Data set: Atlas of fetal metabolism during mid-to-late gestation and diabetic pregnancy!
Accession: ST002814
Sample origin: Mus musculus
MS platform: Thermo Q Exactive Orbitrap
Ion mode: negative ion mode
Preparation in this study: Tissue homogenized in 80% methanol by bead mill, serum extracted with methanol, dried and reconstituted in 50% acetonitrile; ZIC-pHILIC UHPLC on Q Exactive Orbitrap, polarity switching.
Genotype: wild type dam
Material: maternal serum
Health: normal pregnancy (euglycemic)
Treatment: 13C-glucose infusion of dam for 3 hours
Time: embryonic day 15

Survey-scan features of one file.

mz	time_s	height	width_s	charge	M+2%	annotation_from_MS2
605.1387	577	5.6e5	15	1	-
291.0821	580	6.4e8	22	1	2
145.0365	580	8.0e7	15	1	-
583.1714	580	2.2e7	22	1	5	C20H31N4O16-
123.0416	580	1.9e7	18	1	-
145.5381	580	8.7e6	18	1	-
143.0810	580	2.8e6	18	1	16
187.0709	580	1.9e6	18	1	-
72.7706	580	1.7e6	22	-	-
427.9633	580	1.7e6	38	1	16
203.0660	580	1.6e6	18	1	-
123.5432	580	1.6e6	12	-	-
313.0639	580	1.0e6	44	1	-
273.0721	580	8.0e5	22	1	-
247.0924	580	7.8e5	22	-	-
114.0543	580	7.7e5	18	-	-
272.0645	580	7.3e5	18	-	-
343.9936	580	6.3e5	35	1	-
101.0467	580	5.5e5	22	-	-
116.0337	580	5.3e5	18	-	-
173.0916	580	5.2e5	18	-	-
291.0940	583	1.5e7	16	1	-
291.1320	583	2.7e6	31	1	-
291.1037	583	2.5e6	22	1	-
291.0708	586	1.2e7	25	-	-
96.9680	586	2.4e6	32	-	-
291.0253	589	2.3e6	41	-	-
583.1916	589	1.3e6	13	-	-
290.9442	589	4.9e5	16	-	-
291.0106	589	4.9e5	31	-	-
209.0289	599	2.2e6	20	1	-
165.0389	599	9.8e5	20	1	-
605.1544	602	9.3e5	29	1	4	C20H30N4NaO16-
254.9806	606	9.6e6	22	1	4
88.9864	609	9.2e5	19	1	-
351.0557	609	4.7e5	13	1	-
389.0492	612	2.9e7	16	1	4
94.9790	612	1.7e6	110	-	-
194.9260	622	4.2e7	19	1	9
96.9585	622	2.9e7	13	1	6
314.8757	622	7.6e5	19	-	-
195.9255	622	6.6e5	19	-	-
216.9080	625	1.9e6	29	-	-
173.0077	628	8.2e6	19	-	-
129.0177	628	2.6e6	19	-	-
174.0110	628	2.2e6	19	-	-
96.9683	628	1.6e6	16	-	-
175.0145	628	1.1e6	16	-	-
130.0211	628	7.1e5	16	1	16
96.9680	635	1.7e6	111	-	-
190.9872	635	5.1e5	13	-	-
288.9861	638	2.4e6	16	1	13
191.0444	638	6.2e5	19	-	-
191.0182	641	1.1e8	19	-	-
192.0216	641	2.7e7	19	-	-
193.0247	641	1.5e7	19	-	-
194.0283	641	5.3e6	19	1	4
111.0072	641	3.3e6	19	-	-
112.0105	641	7.0e5	19	-	-
310.9679	641	6.6e5	22	1	11
294.9921	641	5.6e5	22	1	14
87.0070	641	5.3e5	16	-	-
190.9469	644	6.2e5	22	1	12
191.0254	644	5.4e5	22	1	-
389.0589	676	6.7e5	26	1	3
313.0641	680	9.9e5	29	1	2
94.9791	713	1.5e6	24	-	-
265.0560	713	5.7e5	27	1	-
145.0966	717	8.9e6	21	1	-
185.0893	717	5.9e5	24	1	-
313.1846	717	5.8e5	21	1	-
173.1029	748	8.6e6	23	1	1
94.9791	748	1.5e6	44	-	-
195.0849	748	8.9e5	34	1	-
131.0810	748	6.2e5	23	1	-
369.1965	748	5.2e5	23	1	3	C12H26N8NaO4-
347.2146	748	5.1e5	20	1	-	C12H27N8O4-
94.9791	768	1.5e6	37	-	-
94.9791	771	1.4e6	10	-	-
187.1186	771	9.2e5	27	1	-
166.0529	819	9.7e5	31	-	-
238.8906	823	6.8e5	32	-	-
318.8567	833	5.4e5	24	-	-
166.0529	840	9.9e5	21	-	-
166.0528	868	1.0e6	39	-	-
172.9565	879	6.6e5	119	-	-
166.0529	910	9.9e5	24	-	-
94.9915	910	4.6e5	18	-	-
94.9915	942	5.1e5	59	-	-
100.9841	952	1.7e6	38	-	-
94.9791	959	1.6e6	524	-	-
96.9866	976	1.3e6	14	-	-
188.9086	980	9.0e5	26	-	-
122.9802	980	8.7e5	26	-	-
188.9652	980	7.2e5	30	-	-
123.0013	980	6.8e5	20	-	-
122.9504	980	6.4e5	14	-	-
188.9307	980	5.3e5	23	-	-
122.9610	980	4.7e5	23	-	-
188.9378	983	8.9e7	26	1	1
